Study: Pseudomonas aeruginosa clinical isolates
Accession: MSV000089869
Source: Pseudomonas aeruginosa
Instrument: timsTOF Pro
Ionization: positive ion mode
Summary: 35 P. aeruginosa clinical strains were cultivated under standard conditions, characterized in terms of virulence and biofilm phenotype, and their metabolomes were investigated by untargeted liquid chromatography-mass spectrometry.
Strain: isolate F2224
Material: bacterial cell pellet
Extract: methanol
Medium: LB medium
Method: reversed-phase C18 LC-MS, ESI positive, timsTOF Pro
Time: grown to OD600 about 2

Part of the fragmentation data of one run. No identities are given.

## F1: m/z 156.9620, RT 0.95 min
high, >33%: m/z 116.976, 79.021, 72.986
mid, 8-33%: m/z 106.993
low, <8%: m/z 100.992, 88.994, 138.950, 156.964, 63.996, 63.002

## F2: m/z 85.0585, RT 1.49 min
high, >33%: m/z 67.016, 85.059
mid, 8-33%: m/z 50.013
low, <8%: m/z 68.056, 66.042, 65.002, 48.973, 45.985, 56.049, 68.018

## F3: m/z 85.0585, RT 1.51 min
high, >33%: m/z 67.016, 85.058
mid, 8-33%: m/z 50.013, 66.041
low, <8%: m/z 68.056, 48.973, 65.001, 66.009, 56.048, 45.985

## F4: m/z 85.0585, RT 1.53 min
high, >33%: m/z 67.016, 85.058
mid, 8-33%: m/z 50.013, 66.042, 68.055
low, <8%: m/z 65.002, 48.973, 45.985, 64.969

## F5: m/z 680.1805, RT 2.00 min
high, >33%: m/z 81.033
mid, 8-33%: m/z 132.102, 86.096, 207.076, 136.062
low, <8%: m/z 403.031, 165.057, 182.082, 82.037, 175.073

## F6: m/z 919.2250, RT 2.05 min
high, >33%: m/z 613.158, 231.044, 355.073
mid, 8-33%: m/z 614.163, 235.020, 177.033, 484.119, 538.128, 615.161, 409.085

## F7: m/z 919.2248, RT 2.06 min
high, >33%: m/z 613.159
mid, 8-33%: m/z 355.074, 231.044, 614.162, 177.034, 484.118, 235.021, 538.123, 615.162
low, <8%: m/z 209.006

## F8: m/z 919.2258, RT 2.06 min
high, >33%: m/z 613.158, 231.044
mid, 8-33%: m/z 355.074, 614.160, 177.033, 235.020, 484.117, 409.084, 615.158, 538.127

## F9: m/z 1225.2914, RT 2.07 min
high, >33%: m/z 613.158
mid, 8-33%: m/z 355.075, 484.119, 614.162, 615.157
low, <8%: m/z 538.128, 1225.288, 485.120, 409.085, 231.044

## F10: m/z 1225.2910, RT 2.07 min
high, >33%: m/z 613.158, 484.115
mid, 8-33%: m/z 355.074, 614.159, 615.159, 1225.293, 538.129
low, <8%: m/z 231.044, 485.120, 409.088

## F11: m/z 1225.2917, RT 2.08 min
high, >33%: m/z 613.158
mid, 8-33%: m/z 484.116, 614.161, 355.073, 538.127, 1225.298, 615.162
low, <8%: m/z 231.042, 485.120, 595.146

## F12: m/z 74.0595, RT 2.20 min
high, >33%: m/z 74.060
mid, 8-33%: m/z 46.064, 58.028, 72.044, 59.036
low, <8%: m/z 61.509, 55.513, 47.067, 46.874, 46.642

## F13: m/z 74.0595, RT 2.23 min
high, >33%: m/z 74.060
mid, 8-33%: m/z 46.064, 58.028, 59.036
low, <8%: m/z 72.043

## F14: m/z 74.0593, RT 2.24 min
high, >33%: m/z 74.060
mid, 8-33%: m/z 46.064, 58.028, 59.036
low, <8%: m/z 60.044, 72.043, 47.068

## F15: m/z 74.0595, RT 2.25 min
high, >33%: m/z 74.060
mid, 8-33%: m/z 46.064, 58.028
low, <8%: m/z 59.036, 72.044, 47.068

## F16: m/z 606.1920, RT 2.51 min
high, >33%: m/z 152.057
mid, 8-33%: m/z 86.096, 135.030, 261.145
low, <8%: m/z 153.060, 346.056, 69.069, 148.060, 110.036

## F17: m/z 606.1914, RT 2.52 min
high, >33%: m/z 152.057
mid, 8-33%: m/z 86.096, 135.031, 261.145
low, <8%: m/z 346.056, 153.060, 148.061, 262.150

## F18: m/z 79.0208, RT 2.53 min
high, >33%: m/z 63.997
mid, 8-33%: m/z 79.021, 62.988, 61.010, 46.994
low, <8%: m/z 62.019, 48.973

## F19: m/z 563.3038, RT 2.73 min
high, >33%: m/z 133.061, 86.096
mid, 8-33%: m/z 143.118, 171.114, 261.144, 303.167, 148.061
low, <8%: m/z 87.099, 134.064, 286.139

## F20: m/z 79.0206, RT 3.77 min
high, >33%: m/z 63.997, 46.994, 51.022
mid, 8-33%: m/z 65.000, 48.973, 53.038, 49.006, 62.990, 79.021, 77.039

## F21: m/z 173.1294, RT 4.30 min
high, >33%: m/z 69.068, 131.060, 84.081, 51.022, 144.070, 84.960, 156.070, 69.053, 86.097, 100.115

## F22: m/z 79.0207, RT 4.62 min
high, >33%: m/z 63.997
mid, 8-33%: m/z 79.021, 61.010, 46.994
low, <8%: m/z 62.990, 48.974, 64.969

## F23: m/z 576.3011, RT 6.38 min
high, >33%: m/z 314.171, 110.072
mid, 8-33%: m/z 576.301, 217.118, 70.065, 266.125, 155.093, 315.175, 235.119
low, <8%: m/z 419.721

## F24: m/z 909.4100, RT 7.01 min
high, >33%: m/z 215.139, 70.065
mid, 8-33%: m/z 455.213, 216.142
low, <8%: m/z 84.044, 456.217, 167.082, 102.055, 338.135, 169.135

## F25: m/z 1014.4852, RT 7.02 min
high, >33%: m/z 217.118
mid, 8-33%: m/z 560.292, 70.064, 218.122, 203.103, 231.097, 86.096
low, <8%: m/z 344.183, 330.203, 561.295

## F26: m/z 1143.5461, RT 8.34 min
high, >33%: m/z 755.389, 440.251, 212.103, 229.155, 756.392
mid, 8-33%: m/z 441.253
low, <8%: m/z 757.394, 527.248, 230.158, 184.108

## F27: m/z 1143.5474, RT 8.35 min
high, >33%: m/z 755.388, 440.250, 212.103, 756.392, 229.155
mid, 8-33%: m/z 441.255, 757.393, 527.247
low, <8%: m/z 86.097, 184.109

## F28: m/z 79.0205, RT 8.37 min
high, >33%: m/z 63.997, 79.021
mid, 8-33%: m/z 46.994, 48.973
low, <8%: m/z 62.989, 61.011, 62.019, 65.001, 77.045

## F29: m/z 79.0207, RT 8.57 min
high, >33%: m/z 63.997, 79.021
mid, 8-33%: m/z 46.994, 61.011, 62.989
low, <8%: m/z 62.018, 48.973, 45.986, 72.990

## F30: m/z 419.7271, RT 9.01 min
high, >33%: m/z 70.065
mid, 8-33%: m/z 230.114, 155.082
low, <8%: m/z 183.149, 217.134, 86.096, 252.134, 245.129, 71.068, 133.061

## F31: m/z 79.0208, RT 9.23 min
high, >33%: m/z 63.997, 79.021
mid, 8-33%: m/z 46.994, 61.009
low, <8%: m/z 62.017, 48.973, 62.989

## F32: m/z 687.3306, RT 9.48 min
high, >33%: m/z 229.155
mid, 8-33%: m/z 70.065, 217.082, 230.158, 212.103, 678.818
low, <8%: m/z 288.119, 679.320, 440.252, 167.081

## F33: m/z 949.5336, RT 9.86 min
high, >33%: m/z 213.124
mid, 8-33%: m/z 214.125, 70.064, 949.537, 116.072, 653.358
low, <8%: m/z 842.988, 226.118, 638.346, 620.338

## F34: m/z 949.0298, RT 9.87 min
high, >33%: m/z 213.124
mid, 8-33%: m/z 70.064, 214.127, 226.119, 653.361, 842.978
low, <8%: m/z 169.134, 843.977, 638.353, 949.031

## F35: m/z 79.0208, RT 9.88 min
high, >33%: m/z 63.997, 79.021
mid, 8-33%: m/z 61.010, 62.018
low, <8%: m/z 46.994, 62.989, 48.974

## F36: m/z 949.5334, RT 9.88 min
high, >33%: m/z 213.123
mid, 8-33%: m/z 70.065, 214.126, 653.357, 340.162
low, <8%: m/z 843.478, 949.529, 169.134, 453.248, 226.119

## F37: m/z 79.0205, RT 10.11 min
high, >33%: m/z 63.997, 79.021
mid, 8-33%: m/z 61.010
low, <8%: m/z 62.989, 48.973, 62.017, 45.986, 63.943

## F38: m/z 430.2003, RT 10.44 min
high, >33%: m/z 70.064
mid, 8-33%: m/z 61.010, 229.153, 174.060
low, <8%: m/z 116.070, 86.095, 104.055, 183.147, 230.159, 56.047

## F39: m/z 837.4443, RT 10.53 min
high, >33%: m/z 837.443
mid, 8-33%: m/z 70.066, 230.114, 197.129, 119.081, 199.108, 344.181, 195.076, 778.901, 183.113

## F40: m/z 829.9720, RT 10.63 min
high, >33%: m/z 244.129, 70.064
mid, 8-33%: m/z 245.130, 147.077, 120.082, 440.253, 455.266, 227.103, 555.327, 86.095

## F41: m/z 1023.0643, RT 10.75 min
high, >33%: m/z 360.191, 263.137
mid, 8-33%: m/z 361.191, 653.359, 70.064, 72.081, 1023.071, 179.034, 638.352, 246.118

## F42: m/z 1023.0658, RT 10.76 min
high, >33%: m/z 360.191, 263.139, 653.360, 1023.063
mid, 8-33%: m/z 361.196, 70.064, 362.198, 226.119, 72.081, 638.340

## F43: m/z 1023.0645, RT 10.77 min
high, >33%: m/z 360.191, 263.138
mid, 8-33%: m/z 653.360, 1023.069, 361.195, 340.161, 70.065, 654.360, 453.245, 226.117

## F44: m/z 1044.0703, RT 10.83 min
high, >33%: m/z 245.114, 1044.069
mid, 8-33%: m/z 827.422, 828.425, 583.322, 70.064, 246.117, 638.352
low, <8%: m/z 296.195, 486.273

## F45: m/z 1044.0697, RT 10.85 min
high, >33%: m/z 245.113, 1044.070, 827.421
mid, 8-33%: m/z 583.323, 828.424, 638.349, 70.064, 455.264, 200.139, 342.180

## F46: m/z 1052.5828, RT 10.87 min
high, >33%: m/z 245.113, 1044.072, 1043.571, 1044.572, 827.424
mid, 8-33%: m/z 1045.076, 828.425, 583.322, 200.140, 342.182

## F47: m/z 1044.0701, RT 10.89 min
high, >33%: m/z 245.113, 1044.071
mid, 8-33%: m/z 827.422, 828.426, 246.117, 583.325, 638.351
low, <8%: m/z 308.196, 455.264, 200.139

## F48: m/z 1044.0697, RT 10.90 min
high, >33%: m/z 1044.070, 245.113, 827.422
mid, 8-33%: m/z 583.324, 828.427, 455.264, 638.349
low, <8%: m/z 70.064, 246.117, 342.181

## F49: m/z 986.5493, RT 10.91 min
high, >33%: m/z 245.114, 986.550
mid, 8-33%: m/z 827.422, 70.064, 583.323, 865.000, 246.117, 638.350, 864.497, 828.422

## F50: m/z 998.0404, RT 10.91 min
high, >33%: m/z 998.041
mid, 8-33%: m/z 988.055, 245.113, 987.553, 183.148, 211.143
low, <8%: m/z 988.557, 70.065, 229.154, 940.990

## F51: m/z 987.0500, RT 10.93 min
high, >33%: m/z 245.113, 987.050
mid, 8-33%: m/z 827.423, 583.323, 70.064, 864.500, 828.428, 246.117, 211.143, 638.348

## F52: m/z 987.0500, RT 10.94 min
high, >33%: m/z 245.113
mid, 8-33%: m/z 987.051, 70.064, 827.422, 583.324, 342.181, 864.503, 828.425, 246.117, 355.159

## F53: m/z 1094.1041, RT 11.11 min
high, >33%: m/z 344.181, 926.480, 1094.112
mid, 8-33%: m/z 455.269, 583.329, 584.324, 70.064, 1032.593, 472.239, 927.490

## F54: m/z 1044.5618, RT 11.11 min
high, >33%: m/z 245.113, 1044.560, 827.422
mid, 8-33%: m/z 828.425, 70.064, 583.326, 246.115, 355.157, 922.513, 486.273

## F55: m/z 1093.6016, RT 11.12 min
high, >33%: m/z 344.180, 1093.605, 926.486, 927.490, 227.102
mid, 8-33%: m/z 199.106, 229.118, 583.324, 70.064, 345.184

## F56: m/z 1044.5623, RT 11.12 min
high, >33%: m/z 245.113, 1044.564, 827.423
mid, 8-33%: m/z 70.064, 583.324, 638.354, 472.290, 828.424, 342.179, 933.532

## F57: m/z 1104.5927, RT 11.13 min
high, >33%: m/z 1104.595
mid, 8-33%: m/z 344.181, 990.532, 200.140, 991.039, 991.533, 1094.108, 638.347, 819.454, 211.144

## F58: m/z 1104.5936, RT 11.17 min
high, >33%: m/z 1104.593
mid, 8-33%: m/z 1094.610, 991.031, 344.181, 990.534, 1094.100, 200.139
low, <8%: m/z 991.533, 1095.099, 308.197

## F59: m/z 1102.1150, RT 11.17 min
high, >33%: m/z 1093.604, 344.183, 1093.101, 1094.101, 926.488, 227.103, 70.065
mid, 8-33%: m/z 229.118, 583.321, 1094.607

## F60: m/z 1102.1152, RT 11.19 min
high, >33%: m/z 1093.099, 344.182, 1093.608, 1094.103, 926.488, 227.102, 583.325, 200.140
mid, 8-33%: m/z 990.530, 342.183
